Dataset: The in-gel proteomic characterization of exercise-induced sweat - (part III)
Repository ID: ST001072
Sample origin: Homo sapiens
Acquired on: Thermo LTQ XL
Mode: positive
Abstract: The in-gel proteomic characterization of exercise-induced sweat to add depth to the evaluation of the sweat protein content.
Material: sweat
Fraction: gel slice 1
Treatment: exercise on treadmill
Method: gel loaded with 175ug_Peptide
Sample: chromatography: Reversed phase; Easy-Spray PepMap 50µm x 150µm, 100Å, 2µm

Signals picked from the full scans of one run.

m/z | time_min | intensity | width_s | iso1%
1314.778 | 40.49 | 6.4e4 | 83 | 90
853.921 | 40.49 | 6.3e4 | 37 | 86
1714.673 | 40.49 | 6.1e4 | 28 | 79
359.121 | 40.49 | 6.0e4 | 46 | -
431.160 | 40.49 | 5.9e4 | 37 | -
795.453 | 40.49 | 5.8e4 | 37 | -
642.763 | 40.49 | 5.8e4 | 28 | -
1558.904 | 40.49 | 5.7e4 | 64 | 67
702.347 | 40.49 | 5.4e4 | 55 | -
1001.538 | 40.49 | 5.3e4 | 37 | 107
1445.571 | 40.49 | 5.1e4 | 28 | 64
1427.862 | 40.49 | 4.9e4 | 37 | -
937.491 | 40.49 | 4.9e4 | 46 | 46
930.458 | 40.49 | 4.8e4 | 28 | -
801.416 | 40.49 | 4.5e4 | 28 | 51
1191.593 | 40.49 | 4.3e4 | 64 | 58
836.497 | 40.49 | 4.2e4 | 46 | -
1108.922 | 40.49 | 4.1e4 | 28 | -
1707.838 | 40.49 | 4.0e4 | 28 | -
590.326 | 40.49 | 4.0e4 | 46 | -
506.156 | 40.49 | 4.0e4 | 28 | -
976.455 | 40.49 | 3.9e4 | 37 | -
1080.562 | 40.49 | 3.9e4 | 37 | 29
1058.582 | 40.49 | 3.7e4 | 28 | -
440.251 | 40.49 | 3.6e4 | 37 | -
1114.596 | 40.49 | 3.6e4 | 28 | -
1300.762 | 40.49 | 3.5e4 | 55 | 83
1495.677 | 40.49 | 3.4e4 | 28 | 112
407.205 | 40.49 | 3.4e4 | 92 | -
359.171 | 40.49 | 3.3e4 | 64 | -
352.199 | 40.49 | 3.3e4 | 37 | -
661.364 | 40.49 | 3.1e4 | 46 | -
800.326 | 40.49 | 3.1e4 | 28 | -
1145.587 | 40.49 | 3.1e4 | 37 | -
811.378 | 40.49 | 3.1e4 | 28 | -
1298.536 | 40.49 | 3.0e4 | 28 | -
376.195 | 40.49 | 3.0e4 | 28 | -
578.241 | 40.49 | 2.9e4 | 28 | 53
670.299 | 40.49 | 2.8e4 | 28 | -
769.367 | 40.49 | 2.7e4 | 28 | -
1091.530 | 40.49 | 2.7e4 | 37 | -
868.434 | 40.49 | 2.6e4 | 64 | -
474.203 | 40.49 | 2.6e4 | 55 | -
489.278 | 40.49 | 2.6e4 | 55 | -
559.237 | 40.49 | 2.6e4 | 46 | -
712.309 | 40.49 | 2.4e4 | 73 | -
638.843 | 40.49 | 2.4e4 | 64 | 59
702.314 | 40.49 | 2.3e4 | 64 | -
392.113 | 40.49 | 2.2e4 | 55 | -
357.135 | 40.49 | 2.2e4 | 28 | -
714.936 | 40.49 | 2.2e4 | 37 | -
1541.791 | 40.49 | 2.2e4 | 55 | 79
1004.782 | 40.49 | 2.1e4 | 46 | -
657.892 | 40.49 | 2.0e4 | 37 | -
581.294 | 40.49 | 2.0e4 | 92 | -
765.416 | 40.49 | 1.9e4 | 73 | -
674.352 | 40.49 | 1.9e4 | 46 | -
530.237 | 40.49 | 1.9e4 | 28 | -
583.266 | 40.49 | 1.8e4 | 55 | -
951.032 | 40.64 | 3.1e4 | 82 | -
377.183 | 40.64 | 2.7e4 | 55 | -
1013.496 | 40.95 | 3.8e5 | 36 | 53
866.427 | 40.95 | 2.6e5 | 73 | 43
386.114 | 40.95 | 2.5e5 | 27 | 11
496.241 | 40.95 | 2.1e5 | 27 | 20
515.156 | 40.95 | 2.1e5 | 27 | 19
1640.730 | 40.95 | 2.0e5 | 27 | 87
1126.581 | 40.95 | 1.6e5 | 27 | 52
609.325 | 40.95 | 1.5e5 | 36 | 28
424.147 | 40.95 | 1.2e5 | 27 | 13
628.240 | 40.95 | 1.2e5 | 27 | -
831.859 | 40.95 | 1.1e5 | 27 | 84
737.384 | 40.95 | 9.7e4 | 27 | 31
358.119 | 40.95 | 7.6e4 | 27 | -
405.178 | 40.95 | 7.5e4 | 36 | 22
839.842 | 40.95 | 7.4e4 | 27 | 98
842.850 | 40.95 | 5.5e4 | 27 | 86
1255.624 | 40.95 | 4.9e4 | 27 | 64
498.129 | 40.95 | 4.7e4 | 27 | -
439.219 | 40.95 | 4.5e4 | 27 | -
775.310 | 40.95 | 4.0e4 | 27 | -
832.848 | 40.95 | 3.9e4 | 36 | 59
844.340 | 40.95 | 3.8e4 | 27 | -
487.161 | 40.95 | 3.1e4 | 27 | -
858.818 | 40.95 | 3.0e4 | 27 | -
851.335 | 40.95 | 2.9e4 | 27 | -
518.261 | 40.95 | 2.7e4 | 36 | -
848.416 | 40.95 | 2.7e4 | 36 | -
847.828 | 40.95 | 2.3e4 | 36 | 86
428.215 | 40.95 | 2.3e4 | 55 | -
877.792 | 40.95 | 2.2e4 | 27 | -
1031.513 | 41.25 | 1.9e4 | 102 | 87
1177.613 | 41.40 | 4.2e4 | 28 | 54
719.330 | 41.55 | 3.2e4 | 121 | -
961.459 | 41.55 | 2.8e4 | 130 | -
1039.494 | 41.55 | 1.9e4 | 38 | -
1109.539 | 41.87 | 3.3e4 | 65 | 48
1122.515 | 41.87 | 2.1e4 | 56 | -
1210.584 | 41.87 | 1.9e4 | 56 | 54
413.167 | 42.03 | 4.6e4 | 47 | -
